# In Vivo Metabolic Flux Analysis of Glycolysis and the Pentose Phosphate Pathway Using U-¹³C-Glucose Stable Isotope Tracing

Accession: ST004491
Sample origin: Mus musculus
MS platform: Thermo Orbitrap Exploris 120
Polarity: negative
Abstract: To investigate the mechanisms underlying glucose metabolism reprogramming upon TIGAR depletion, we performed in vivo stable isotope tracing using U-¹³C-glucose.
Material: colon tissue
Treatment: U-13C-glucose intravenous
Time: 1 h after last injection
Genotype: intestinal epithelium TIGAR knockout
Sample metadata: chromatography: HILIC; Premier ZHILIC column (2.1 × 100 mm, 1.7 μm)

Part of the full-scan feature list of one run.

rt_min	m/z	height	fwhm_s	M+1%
5.39	480.1835	2.4e5	4	24
5.40	102.0278	1.0e6	2	-
5.40	146.0176	5.7e5	2	-
5.40	147.0210	2.8e5	2	-
5.40	200.9497	8.4e5	1	17
5.40	337.0777	4.2e5	4	16
5.40	156.9598	2.0e5	2	-
5.40	111.0088	1.9e6	2	-
5.40	96.9696	8.6e5	1	-
5.41	365.0019	1.1e6	2	18
5.41	212.9626	7.1e5	2	-
5.41	368.0121	3.9e5	3	-
5.41	351.9190	3.8e5	3	18
5.41	363.0334	3.6e5	2	19
5.41	380.9760	3.6e5	2	22
5.41	209.0303	3.3e5	5	-
5.41	509.0914	2.3e5	2	-
5.41	558.9976	2.2e5	2	-
5.41	178.8842	1.8e6	1	-
5.41	258.0384	1.6e6	2	-
5.41	197.8950	7.8e5	5	15
5.41	402.9868	7.8e5	2	21
5.41	391.0325	7.5e5	4	-
5.41	234.9105	7.4e5	2	-
5.41	537.0156	6.6e5	2	26
5.41	540.0258	3.4e5	2	-
5.41	194.9005	3.1e5	3	-
5.41	752.0596	2.9e5	2	-
5.41	248.9838	2.9e5	2	-
5.41	230.9731	2.4e5	2	-
5.42	268.9372	1.6e6	2	-
5.42	369.9757	8.6e5	2	-
5.42	250.9727	8.3e5	2	-
5.42	265.1479	5.2e5	5	20
5.42	409.0431	5.1e5	5	-
5.42	384.9769	4.9e5	1	-
5.42	795.1984	4.3e5	2	37
5.42	135.0299	4.1e5	4	-
5.42	404.0356	2.6e5	2	-
5.42	405.9968	2.5e5	2	-
5.42	552.9903	2.5e5	2	-
5.42	538.9794	2.3e5	1	-
5.42	502.9119	2.2e5	2	-
5.42	179.8844	2.1e5	5	-
5.42	401.0254	1.5e6	2	17
5.42	119.0260	1.3e6	1	-
5.42	303.0487	5.8e5	1	-
5.42	253.0500	2.5e5	2	-
5.42	304.1151	2.3e5	3	-
5.43	328.9371	9.3e5	2	-
5.43	800.0702	9.0e5	2	49
5.43	211.0013	7.7e5	2	-
5.43	816.0444	3.8e5	2	44
5.43	298.0239	2.5e5	5	-
5.43	341.0043	2.0e6	4	19
5.43	402.9949	1.2e6	2	11
5.43	803.0795	3.6e5	2	57
5.43	216.9846	2.2e5	3	-
5.43	641.0904	2.1e5	17	-
5.43	738.1165	2.0e5	2	-
5.44	202.9690	6.7e5	2	-
5.44	216.9446	4.3e5	2	-
5.44	709.0087	3.9e5	2	-
5.44	111.0200	3.5e5	2	-
5.44	151.5195	2.1e5	1	-
5.44	99.0088	1.6e6	2	-
5.44	74.0329	1.6e6	2	-
5.44	628.0561	1.4e6	3	44
5.44	344.0144	1.2e6	4	12
5.44	519.0537	9.2e5	3	27
5.44	75.0362	4.3e5	2	-
5.44	631.0660	3.6e5	2	-
5.44	616.1074	3.2e5	2	57
5.44	684.0513	3.1e5	2	56
5.44	632.0692	3.1e5	2	31
5.44	367.9600	2.9e5	2	-
5.44	577.0588	2.4e5	2	-
5.45	202.0788	2.0e6	4	16
5.45	705.9994	1.3e6	2	53
5.45	111.0088	1.2e6	2	-
5.45	203.0866	1.2e6	4	-
5.45	954.1210	8.0e5	2	48
5.45	201.0710	7.8e5	3	-
5.45	302.5336	6.6e5	2	42
5.45	400.9711	4.1e5	2	-
5.45	399.0098	3.3e5	3	-
5.45	100.0121	3.2e5	2	-
5.45	710.0123	3.0e5	1	50
5.45	382.9605	2.7e5	3	-
5.45	522.0636	2.3e5	2	-
5.45	180.8999	1.8e6	2	-
5.45	364.9500	6.5e5	3	23
5.45	644.0305	5.8e5	3	49
5.45	957.1307	3.4e5	2	41
5.45	343.0111	2.6e5	3	-
5.45	106.9808	2.4e5	2	-
5.45	314.0188	1.3e6	2	10
5.45	269.9159	1.0e6	3	-
5.45	112.0517	7.5e5	5	-
5.45	976.1026	2.5e5	2	-
5.46	131.0350	9.1e5	2	-
5.46	380.9449	8.9e5	2	17
5.46	192.8999	8.1e5	3	-
5.46	165.0405	6.7e5	5	-
5.46	248.9571	6.2e5	2	-
5.46	242.0340	5.7e5	2	-
5.46	384.9957	4.4e5	3	-
5.46	272.9261	4.1e5	3	-
5.46	158.9391	4.1e5	9	-
5.46	401.9656	3.9e5	2	-
5.46	134.0472	3.3e5	11	-
5.46	350.0497	3.0e5	2	-
5.46	345.0089	2.9e5	2	-
5.46	544.0386	2.4e5	1	-
5.46	153.9981	2.3e5	2	-
5.46	348.0365	2.3e5	5	-
5.46	164.9050	2.3e5	3	-
5.46	180.8999	2.0e6	1	-
5.46	341.9988	1.9e6	2	13
5.46	517.0378	1.9e6	2	23
5.46	695.0868	1.8e6	2	31
5.46	179.8921	1.3e6	3	-
5.46	446.9650	1.1e6	2	18
5.46	398.9554	7.0e5	2	22
5.46	383.9551	6.3e5	2	-
5.46	520.0473	6.3e5	2	13
5.46	266.9215	4.8e5	3	-
5.46	717.0689	4.3e5	2	31
5.46	103.0037	3.2e5	4	-
5.46	79.9573	2.9e5	2	-
5.46	250.9054	2.8e5	2	-
5.46	181.9001	2.6e5	3	-
5.46	686.1411	2.5e5	3	-
5.46	193.9032	2.2e5	2	-
5.46	251.9672	2.1e5	2	-
5.47	228.9575	4.7e5	2	-
5.47	197.9027	3.7e5	3	-
5.47	220.8948	2.9e5	3	-
5.47	361.0177	2.8e5	2	-
5.47	539.0196	2.3e5	2	-
5.47	369.0217	8.7e5	2	11
5.47	788.0899	5.6e5	3	32
5.47	473.0570	5.4e5	2	36
5.47	87.0451	4.8e5	2	-
5.47	472.0535	3.2e5	1	-
5.47	349.9033	3.2e5	2	-
5.47	648.0961	3.1e5	2	38
5.47	804.0636	2.3e5	2	-
5.47	216.8538	2.2e5	2	-
5.48	133.0143	1.9e6	5	-
5.48	399.9742	1.1e6	2	23
5.48	136.0074	8.9e5	2	-
5.48	470.0470	8.3e5	2	36
5.48	303.0591	6.3e5	2	-
5.48	87.0087	5.4e5	4	-
5.48	174.9469	3.7e5	3	-
5.48	306.0694	3.3e5	2	-
5.48	217.9799	2.7e5	2	-
5.48	154.0180	2.6e5	2	-
5.48	304.0621	2.2e5	3	-
5.48	239.9618	7.6e5	2	-
5.48	115.0037	7.1e5	3	-
5.48	254.9912	6.5e5	2	-
5.48	173.0091	4.4e5	4	-
5.48	255.9357	2.4e5	2	-
5.48	426.0126	2.3e5	3	27
5.49	306.0766	1.5e6	8	-
5.49	481.0501	1.2e6	2	17
5.49	752.1322	5.7e5	3	33
5.49	174.0408	8.6e5	2	19
5.49	148.0333	7.4e5	1	16
5.49	195.9058	5.3e5	2	-
5.49	274.1045	4.4e5	2	30
5.49	273.9661	2.8e5	2	-
5.49	156.0303	2.1e5	2	20
5.50	128.0354	5.4e5	3	14
5.50	132.0303	4.9e5	7	-
5.50	266.0882	2.1e5	3	-
5.50	243.0986	3.6e5	2	21
5.50	251.0036	2.4e5	2	13
5.50	233.0779	2.2e5	2	-
5.50	134.8947	9.4e5	5	-
5.50	184.9547	3.6e5	3	19
5.50	175.0248	2.6e5	5	-
5.51	229.0119	1.3e6	4	-
5.51	328.9372	6.6e5	5	-
5.51	195.0510	3.6e5	4	-
5.51	337.0556	3.3e5	2	-
5.51	103.0401	2.6e5	3	-
5.51	207.0146	4.6e5	6	-
5.52	101.0244	5.7e5	2	-
5.52	172.9579	2.2e5	6	-
5.52	112.0517	5.4e5	2	-
5.52	232.0220	2.5e5	3	-
5.53	429.0582	4.9e5	2	14
5.53	154.9474	3.6e5	6	-
5.54	115.0037	7.5e5	3	-
5.54	192.9114	2.2e5	5	-
5.54	259.1300	2.0e5	3	-
5.54	133.0143	2.0e6	2	-
